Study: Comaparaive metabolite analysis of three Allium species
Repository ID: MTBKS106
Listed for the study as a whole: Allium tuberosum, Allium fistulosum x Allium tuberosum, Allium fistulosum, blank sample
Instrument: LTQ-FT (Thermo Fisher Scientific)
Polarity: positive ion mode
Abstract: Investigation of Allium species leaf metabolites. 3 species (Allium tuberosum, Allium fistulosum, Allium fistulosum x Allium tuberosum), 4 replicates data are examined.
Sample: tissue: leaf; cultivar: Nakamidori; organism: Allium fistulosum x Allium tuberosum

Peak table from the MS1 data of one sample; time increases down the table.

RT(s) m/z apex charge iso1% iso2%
3067 763.981 2.3e4 2 73 -
3067 709.456 2.2e4 - - -
3068 1164.646 3.2e4 2 152 -
3068 781.531 1.7e4 - - -
3068 687.187 1.5e4 - - -
3070 1317.737 9.7e4 1 71 38
3070 747.412 5.9e4 - - -
3070 610.296 3.2e4 - - -
3070 1085.494 2.2e4 - - -
3070 776.218 2.0e4 - - -
3070 733.569 1.8e4 - - -
3070 601.416 1.6e4 - - -
3070 732.472 1.6e4 - - -
3072 779.509 2.3e4 - - -
3077 618.424 4.4e4 - - -
3077 616.410 2.3e4 - - -
3077 600.415 2.2e4 - - -
3077 702.540 1.6e4 - - -
3078 601.428 9.0e4 1 36 -
3078 519.133 2.0e4 - - -
3078 635.434 1.7e4 - - -
3078 617.411 1.6e4 - - -
3080 721.456 3.3e4 1 43 -
3080 628.185 2.6e4 - - -
3080 743.196 2.4e4 - - -
3080 569.193 1.7e4 - - -
3080 541.283 1.6e4 - - -
3080 781.579 1.5e4 - - -
3081 811.405 2.4e4 - - -
3081 470.359 2.3e4 - - -
3081 724.145 1.8e4 - - -
3081 810.375 1.6e4 - - -
3083 378.040 5.4e4 - - -
3083 742.199 2.8e4 - - -
3083 1139.698 2.8e4 - - -
3083 704.199 2.0e4 - - -
3085 555.177 7.7e4 - - -
3085 669.176 2.5e4 - - -
3085 589.485 2.4e4 - - -
3086 924.277 4.0e4 1 75 -
3086 311.995 1.7e4 - - -
3088 851.257 3.5e4 - - -
3088 930.621 2.8e4 - - -
3088 553.264 2.2e4 - - -
3089 693.236 8.3e4 1 41 -
3089 655.280 7.5e4 1 38 -
3089 677.261 5.8e4 1 43 -
3089 1263.561 3.0e4 1 88 -
3089 810.941 2.0e4 - - -
3091 611.289 7.0e4 1 20 -
3093 818.418 1.7e4 - - -
3093 1139.731 1.5e4 - - -
3094 382.030 3.1e4 - - -
3094 810.438 2.7e4 - - -
3096 378.029 5.7e4 - - -
3096 852.254 2.5e4 1 59 -
3097 614.487 1.9e4 - - -
3100 951.575 2.2e4 - - -
3100 968.602 1.9e4 - - -
3102 380.029 3.0e4 - - -
3104 810.402 6.8e4 - - -
3104 780.540 3.7e4 - - -
3104 701.401 2.6e4 - - -
3104 702.231 2.1e4 - - -
3104 780.575 2.0e4 - - -
3104 889.240 1.8e4 1 86 -
3104 810.874 1.7e4 - - -
3105 575.108 4.1e4 - - -
3105 1253.543 2.7e4 - - -
3107 777.237 6.1e4 - - -
3107 609.314 1.9e4 - - -
3107 608.271 1.6e4 - - -
3107 378.025 1.5e4 - - -
3108 704.213 5.5e4 - - -
3108 378.040 4.8e4 - - -
3108 815.218 2.3e4 - - -
3110 1254.545 2.2e4 - - -
3110 519.132 1.5e4 - - -
3112 609.240 2.0e4 - - -
3112 630.182 1.9e4 - - -
3112 927.274 1.6e4 - - -
3113 629.196 8.5e4 - - -
3113 717.233 4.5e4 - - -
3113 778.233 3.5e4 - - -
3115 816.219 1.9e4 - - -
3115 948.205 1.6e4 - - -
3117 926.275 2.4e4 - - -
3118 850.257 5.6e4 - - -
3118 628.186 2.8e4 - - -
3118 1000.295 2.2e4 - - -
3118 1014.311 1.7e4 - - -
3118 280.249 1.6e4 - - -
3118 751.540 1.6e4 - - -
3120 703.216 8.9e4 - - -
3120 732.566 7.2e4 1 45 -
3120 556.175 6.7e4 - - -
3120 309.998 4.8e4 - - -
3122 1124.651 6.2e4 - - -
3122 768.567 3.2e4 - - -
3122 1359.822 2.8e4 1 55 -
